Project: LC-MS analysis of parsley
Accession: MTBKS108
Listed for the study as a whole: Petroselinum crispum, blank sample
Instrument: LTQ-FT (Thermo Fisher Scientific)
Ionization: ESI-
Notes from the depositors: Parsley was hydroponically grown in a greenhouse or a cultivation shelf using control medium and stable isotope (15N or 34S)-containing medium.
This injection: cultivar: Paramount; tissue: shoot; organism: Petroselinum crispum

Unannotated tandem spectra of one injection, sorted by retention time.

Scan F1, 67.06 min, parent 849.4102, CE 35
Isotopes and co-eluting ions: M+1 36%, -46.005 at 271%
S (> 20 %): 293.352, 451.290, 463.406, 587.259, 594.251, 787.256, 802.762, 805.100, 831.487
M (5–20 %): 405.438, 454.182, 669.107, 745.692, 759.216

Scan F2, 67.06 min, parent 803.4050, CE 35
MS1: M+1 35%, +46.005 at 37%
S (> 20 %): 786.460
M (5–20 %): 757.676, 758.410, 785.860
W (≤ 5 %): 379.043, 397.169, 591.224, 592.220, 610.261, 667.607, 743.095, 743.770, 760.622, 782.985

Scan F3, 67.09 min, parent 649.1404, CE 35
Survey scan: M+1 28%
S (> 20 %): 605.218
M (5–20 %): 604.386
W (≤ 5 %): 254.209, 341.300, 397.085, 398.194, 487.049, 581.045, 589.154, 613.326, 627.712, 631.273

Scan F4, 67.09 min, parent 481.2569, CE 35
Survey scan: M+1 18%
S (> 20 %): 245.057, 253.256
M (5–20 %): 152.915
W (≤ 5 %): 170.953, 227.068, 281.044, 331.212, 419.405, 463.422

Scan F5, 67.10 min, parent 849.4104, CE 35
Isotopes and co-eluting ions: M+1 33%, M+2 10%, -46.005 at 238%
S (> 20 %): 473.177, 623.014, 681.299, 694.896, 703.189, 787.154, 805.433, 811.329, 821.672, 827.477, 829.595, 831.171
M (5–20 %): 321.223, 605.435

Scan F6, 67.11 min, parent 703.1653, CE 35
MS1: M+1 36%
S (> 20 %): 660.125
M (5–20 %): 659.298
W (≤ 5 %): 451.215, 452.248, 514.044, 618.318, 640.737

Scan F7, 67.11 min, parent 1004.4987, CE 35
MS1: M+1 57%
S (> 20 %): 306.108
M (5–20 %): 435.374, 522.329, 842.473, 942.519, 982.482, 986.274
W (≤ 5 %): 732.304, 799.254, 919.873, 959.909

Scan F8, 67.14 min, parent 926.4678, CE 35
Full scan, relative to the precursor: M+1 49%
S (> 20 %): 325.183, 821.335, 839.426, 882.491, 908.368
M (5–20 %): 291.198, 308.266, 543.271, 544.094, 561.246, 587.320, 692.243, 795.476, 865.485

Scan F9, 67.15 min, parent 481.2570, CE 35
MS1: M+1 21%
S (> 20 %): 245.115, 253.225
M (5–20 %): 152.967, 227.084
W (≤ 5 %): 281.052, 330.949, 419.249, 463.435

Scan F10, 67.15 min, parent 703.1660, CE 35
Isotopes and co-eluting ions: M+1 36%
S (> 20 %): 660.093
M (5–20 %): 659.281
W (≤ 5 %): 451.268, 554.690, 577.232, 618.210, 684.215

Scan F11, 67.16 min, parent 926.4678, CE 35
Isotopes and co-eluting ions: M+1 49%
S (> 20 %): 325.213, 822.507, 840.503, 883.346, 909.445
M (5–20 %): 308.176, 326.226, 543.434, 544.354, 649.302, 796.783, 821.440, 839.675, 866.552

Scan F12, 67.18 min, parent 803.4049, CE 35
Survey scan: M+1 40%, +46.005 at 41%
S (> 20 %): 785.440
M (5–20 %): 591.206, 742.488
W (≤ 5 %): 397.174, 405.412, 415.185, 609.258, 743.466, 759.248, 769.469
